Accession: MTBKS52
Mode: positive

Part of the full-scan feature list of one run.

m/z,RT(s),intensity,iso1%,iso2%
639.838,42,2.0e2,-,-
642.830,42,1.8e2,-,-
225.981,42,1.8e2,-,-
110.003,43,8.0e2,-,-
223.981,43,4.6e2,-,-
182.959,43,3.8e2,-,-
254.933,43,3.6e2,30,18
111.012,43,3.4e2,-,-
112.009,43,3.4e2,-,-
200.970,43,3.1e2,-,-
640.836,43,2.9e2,-,-
669.786,43,2.7e2,-,-
671.788,43,2.5e2,-,-
641.827,43,2.3e2,-,-
638.837,43,2.1e2,-,-
224.986,43,1.8e2,-,-
112.972,43,1.5e2,-,-
268.939,43,1.5e2,-,-
183.962,43,1.5e2,-,-
231.920,43,1.4e2,-,-
384.909,43,1.3e2,-,-
201.973,43,1.3e2,-,-
700.739,43,1.3e2,-,-
299.890,43,1.3e2,-,-
643.817,43,1.2e2,-,-
214.914,43,1.1e2,-,-
702.733,43,1.1e2,65,42
414.864,43,1.1e2,-,-
383.910,43,1.1e2,-,-
555.813,43,9.1e1,-,-
385.897,43,8.6e1,-,-
215.911,43,8.1e1,-,-
213.910,43,4.2e2,-,-
413.859,43,2.3e2,-,-
382.908,43,2.0e2,-,-
670.790,43,2.0e2,-,-
672.777,43,2.0e2,61,35
184.960,43,1.8e2,-,-
114.993,43,1.6e2,16,20
444.807,43,1.2e2,-,-
202.970,43,1.1e2,-,-
244.862,43,1.1e2,-,-
213.912,44,3.5e2,-,-
413.864,44,1.9e2,-,-
128.024,44,1.4e2,-,-
415.860,44,1.2e2,-,-
151.038,44,1.2e2,-,-
140.963,44,4.1e2,-,-
322.851,46,4.2e2,-,-
488.759,46,2.5e2,-,-
442.771,47,1.9e2,-,-
444.766,47,9.2e1,-,-
542.693,47,9.8e2,-,-
544.693,47,5.5e2,-,-
460.740,47,3.8e2,-,-
632.607,47,3.6e2,-,-
716.558,47,3.2e2,-,-
718.559,47,2.3e2,-,-
800.510,47,2.0e2,-,-
294.834,47,1.3e2,-,-
528.723,47,1.2e2,-,-
290.833,48,2.8e3,4,36
206.876,48,1.7e3,-,-
122.926,48,9.9e2,-,-
208.881,48,5.7e2,-,-
124.927,48,2.3e2,-,-
808.481,48,8.9e1,-,-
448.727,48,1.7e2,-,-
204.869,49,1.7e2,-,-
185.031,50,6.0e2,-,-
171.017,50,2.6e2,-,-
340.789,50,1.8e2,-,-
105.115,50,1.5e2,-,-
446.736,50,1.3e2,-,-
134.050,50,8.0e1,-,-
258.104,51,2.2e2,-,-
305.125,51,8.7e1,-,-
148.058,51,6.8e2,-,-
102.060,51,1.9e2,-,-
147.076,52,3.9e2,-,-
215.015,52,3.0e2,6,-
104.075,52,3.0e2,-,-
219.023,52,2.3e2,11,-
455.086,53,1.5e3,18,14
138.056,53,3.5e2,-,-
116.073,55,4.2e2,-,-
263.007,55,3.3e2,-,-
363.055,55,2.1e2,-,-
489.165,55,2.0e2,-,-
261.029,55,9.6e1,-,-
652.183,55,8.3e1,-,-
543.095,56,1.2e3,23,17
348.051,56,1.1e3,17,-
325.097,56,5.3e2,17,-
335.050,56,4.4e2,-,-
276.108,56,3.2e2,-,-
127.042,56,3.1e2,-,-
343.109,56,2.8e2,-,-
503.177,56,2.0e2,-,-
505.145,56,1.8e2,-,-
277.097,56,1.8e2,-,-
145.052,56,1.7e2,-,-
123.059,56,1.5e2,-,-
161.093,56,1.3e2,-,-
706.131,56,1.2e2,-,-
867.182,56,1.2e2,-,-
685.190,56,1.0e2,-,-
289.080,56,1.0e2,-,-
364.050,56,8.1e1,-,-
136.064,56,7.9e1,-,-
1032.217,56,7.7e1,-,-
472.174,56,4.7e2,22,-
163.060,56,1.2e2,-,-
219.095,56,1.0e2,-,-
783.161,56,9.1e1,-,-
279.038,56,8.4e1,-,-
1749.381,56,7.8e1,-,-
381.044,57,3.5e3,-,-
382.057,57,1.2e3,-,-
383.057,57,9.6e2,18,-
723.141,57,5.7e2,26,16
365.088,57,3.5e2,-,-
1065.219,57,2.2e2,34,-
476.138,57,1.5e2,-,-
131.094,57,1.4e2,-,-
643.125,57,1.2e2,-,-
1408.302,57,1.0e2,-,-
448.143,57,8.2e1,-,-
460.177,57,2.8e2,21,-
229.149,57,7.8e1,-,-
738.094,57,7.7e1,-,-
277.023,58,1.1e2,-,-
1201.138,58,8.2e1,-,-
118.089,58,1.9e2,-,-
859.054,58,1.4e2,-,-
797.076,58,9.9e1,-,-
242.984,59,2.8e2,-,-
623.019,59,1.1e2,-,-
516.975,60,1.6e2,20,25
130.051,62,1.0e2,-,-
543.096,72,8.4e1,-,-
383.060,76,7.7e1,-,-
277.096,78,1.1e2,-,-
118.090,79,1.0e2,-,-
349.058,80,2.3e2,-,-
131.093,80,1.7e2,-,-
364.048,80,1.4e2,-,-
348.050,80,1.1e3,-,-
185.006,81,1.9e2,-,-
150.059,86,1.4e2,-,-
133.036,86,9.7e1,-,-
348.058,86,8.0e1,-,-
169.013,89,1.9e2,-,-
242.984,90,1.9e2,-,-
129.021,91,1.5e2,-,-
139.006,91,1.4e2,-,-
393.963,91,1.4e2,-,-
438.957,91,1.2e2,-,-
437.954,91,1.1e2,-,-
337.074,92,3.6e2,30,-
673.133,92,1.4e2,-,-
338.074,92,9.6e1,21,-
673.137,93,1.3e2,-,-
133.036,97,7.7e1,-,-
164.072,98,3.1e2,-,-
514.093,108,1.8e2,17,-
322.069,109,6.2e2,16,-
643.125,109,5.5e2,27,15
322.576,109,2.1e2,-,-
130.053,109,1.4e2,-,-
332.124,110,2.1e2,-,-
113.040,111,9.2e1,-,-
229.150,111,7.9e1,-,-
182.076,113,6.0e2,17,-
613.116,113,5.2e2,27,14
307.066,113,4.7e2,27,-
165.053,113,3.7e2,17,-
136.077,113,2.1e2,10,-
308.072,113,1.2e2,-,-
147.047,113,8.5e1,-,-
101.028,113,1.7e2,10,-
484.091,113,1.5e2,24,-
307.572,113,1.3e2,-,-
346.043,114,8.2e1,-,-
289.965,114,7.7e1,-,-
170.045,116,1.0e2,-,-
132.103,117,3.2e2,-,-
348.055,117,3.2e2,-,-
269.099,119,5.1e2,-,-
136.063,119,3.9e2,8,-
132.100,123,5.2e2,-,-
152.058,123,1.3e2,-,-
229.148,129,1.3e2,-,-
261.135,131,9.0e1,-,-
158.964,133,8.4e1,-,-
158.961,137,7.9e1,-,-
219.962,150,7.7e1,-,-
321.029,151,1.0e2,-,-
349.980,151,3.2e2,24,-
167.091,152,1.3e2,-,-
121.087,153,1.0e2,-,-
120.081,154,5.1e2,-,-
434.134,156,1.4e2,-,-
434.139,156,1.3e2,-,-
368.080,157,8.4e1,-,-
384.097,158,1.8e2,-,-
203.136,159,9.7e1,-,-
281.138,160,1.4e2,-,-
220.114,163,3.9e2,-,-
404.126,163,1.1e2,-,-
219.127,164,2.1e2,-,-
404.128,166,1.2e2,-,-
308.083,166,8.0e1,-,-
219.045,167,8.7e1,-,-
158.962,167,8.2e1,-,-
219.049,171,9.1e1,-,-
203.139,171,1.5e2,-,-
233.147,171,1.3e2,-,-
158.964,174,7.9e1,-,-
474.144,175,8.1e2,25,-
319.125,176,8.8e1,-,-
243.129,176,7.7e1,-,-
298.087,182,3.3e2,-,-
501.094,184,1.5e2,-,-
229.150,186,1.2e2,-,-
235.141,186,1.4e2,-,-
448.168,188,9.5e2,25,5
700.102,189,1.0e2,-,-
158.963,190,9.3e1,-,-
205.092,192,3.1e2,-,-
307.159,194,1.4e2,-,-
561.203,196,5.8e2,34,-
359.215,198,1.1e2,26,-
231.165,201,2.6e2,14,-
464.154,203,8.8e1,-,-
303.133,207,9.3e1,-,-
611.115,211,1.1e2,-,-
457.085,213,7.8e1,-,-
347.118,213,1.2e2,-,-
693.030,216,3.1e2,-,-
1161.191,216,1.9e2,-,-
613.086,217,1.9e2,33,-
436.155,217,1.6e2,29,-
563.103,217,1.4e2,-,-
581.105,217,4.5e3,47,14
580.104,217,1.2e2,-,-
438.163,218,1.7e2,-,-
177.054,219,2.3e2,-,-
401.141,222,1.2e2,-,-
743.145,223,1.0e2,-,-
595.122,227,1.7e2,45,44
265.148,227,9.2e1,-,-
582.114,228,4.6e3,37,8
1161.195,228,4.2e2,59,25
1741.274,228,4.1e2,81,45
583.329,228,1.6e2,-,-
1214.097,228,1.3e2,116,56
608.062,228,8.4e1,61,-
603.091,228,8.3e1,-,-
580.107,228,2.8e2,-,-
563.098,228,2.6e2,31,-
579.094,228,2.0e2,-,-
613.101,228,1.9e2,36,-
293.109,228,8.3e1,-,-
727.154,230,1.3e2,-,-
408.157,231,1.4e2,23,-
406.147,231,1.1e2,-,-
581.095,232,5.7e3,-,-
634.018,232,9.2e1,60,-
566.119,233,2.4e3,29,5
547.106,233,2.1e2,30,-
233.078,234,1.1e2,-,-
449.081,235,1.5e2,-,-
665.028,235,1.1e2,-,-
209.150,235,1.0e2,-,-
643.108,235,8.4e1,-,-
610.112,236,1.3e2,-,-
611.113,236,4.4e3,46,15
727.146,238,2.6e2,38,9
727.156,239,2.7e2,37,9
595.122,240,4.7e2,37,-
337.043,240,1.3e2,-,-
652.765,242,9.8e1,-,-
245.178,243,1.9e2,-,-
592.073,243,7.8e1,-,-
566.116,244,5.0e3,38,8
547.106,244,5.5e2,31,-
1693.286,244,5.0e2,72,38
1129.204,244,4.0e2,52,-
1182.116,244,1.4e2,105,-
567.311,244,1.4e2,-,-
565.814,244,1.4e2,-,-
587.092,244,9.2e1,-,-
587.099,244,9.7e1,34,-
956.047,245,1.1e2,95,35
727.155,245,1.6e2,-,-
340.058,246,6.0e2,26,-
729.993,246,1.1e2,-,-
611.121,246,1.9e2,30,11
449.079,247,1.5e3,32,-
451.097,248,1.0e2,-,-
773.136,249,1.4e2,-,-
566.120,250,3.0e3,31,-
547.109,250,3.3e2,31,-
1129.208,250,1.4e2,68,-
1182.125,250,9.2e1,89,56
595.122,253,2.8e3,33,-
596.130,257,2.8e3,32,8
648.033,257,1.8e2,-,-
649.034,257,1.4e2,-,-
1242.132,257,9.8e1,105,-
617.105,258,1.0e2,-,-
480.195,261,5.0e2,-,-
579.131,261,8.4e1,35,22
105.039,263,8.6e1,-,-
757.139,263,1.3e3,36,13
179.069,263,1.8e2,-,-
197.079,263,1.0e2,-,-
787.146,265,6.1e3,37,12
790.146,265,2.0e2,-,-
626.138,265,3.7e3,34,8
482.210,265,6.1e2,-,-
463.094,265,1.9e2,-,-
678.037,265,1.5e2,-,-
679.043,265,1.2e2,-,-
819.134,265,9.4e1,44,-
647.115,266,7.9e1,-,-
535.108,267,9.2e2,-,-
480.193,268,5.1e2,24,-
579.133,269,3.3e2,29,-
482.209,270,3.9e2,-,-
801.163,270,1.7e2,-,-
683.096,271,1.2e3,32,12
653.095,272,1.1e2,-,-
715.084,272,7.8e1,-,-
596.132,272,1.2e2,-,-
433.089,273,3.3e2,30,-
757.142,274,3.3e2,-,-
787.147,276,4.7e2,42,17
581.109,277,2.6e2,-,-
347.154,277,1.6e2,-,-
339.055,278,3.0e2,21,-
669.120,279,2.6e2,39,-
503.161,279,2.5e2,-,-
593.106,280,1.8e2,-,-
468.208,280,1.5e2,-,-
593.112,280,1.5e2,-,-
757.132,280,7.9e1,-,-
147.047,281,1.3e2,-,-
463.094,283,6.7e2,-,-
464.103,283,1.7e2,-,-
449.080,284,9.9e2,27,-
655.144,285,8.2e1,-,-
321.049,286,9.8e1,-,-
677.164,288,1.1e2,32,-
802.162,291,7.0e3,33,9
855.078,291,1.5e2,39,27
1601.296,291,1.3e2,86,-
177.054,291,8.9e1,-,-
741.146,292,1.1e3,42,12
493.102,292,7.1e2,27,-
331.065,292,6.8e2,23,-
772.157,293,4.6e3,32,7
824.071,293,1.3e2,-,-
793.136,293,8.3e1,59,-
825.072,293,1.5e2,-,-
655.139,295,4.5e2,-,-
347.063,295,1.4e2,-,-
515.124,297,1.6e2,-,-
579.134,298,3.3e2,29,-
567.135,298,1.6e2,-,-
581.117,298,9.0e1,-,-
569.282,301,1.1e2,57,-
639.146,302,2.9e3,33,10
671.144,302,7.8e1,-,-
609.139,303,8.1e2,36,9
577.115,306,8.8e2,30,-
317.019,306,1.6e2,19,-
625.131,307,8.8e2,30,-
317.015,307,1.9e2,-,-
552.220,307,1.2e2,-,-
595.127,308,3.1e2,-,-
741.154,308,1.3e2,-,-
552.227,308,1.1e2,-,-
569.156,308,9.5e1,-,-
787.146,308,1.3e2,49,13
596.141,309,8.7e1,-,-
771.155,309,4.0e2,39,-
801.162,309,3.4e2,43,-
519.209,309,8.2e1,-,-
433.089,312,1.7e2,-,-
353.070,314,4.8e2,-,-
859.124,316,1.5e3,43,15
829.114,317,1.2e2,47,-
494.098,318,2.0e3,-,-
985.180,318,1.7e3,44,18
495.111,318,6.5e2,20,-
492.095,318,1.5e2,-,-
1038.091,318,1.3e2,76,32
331.067,318,1.1e2,-,-
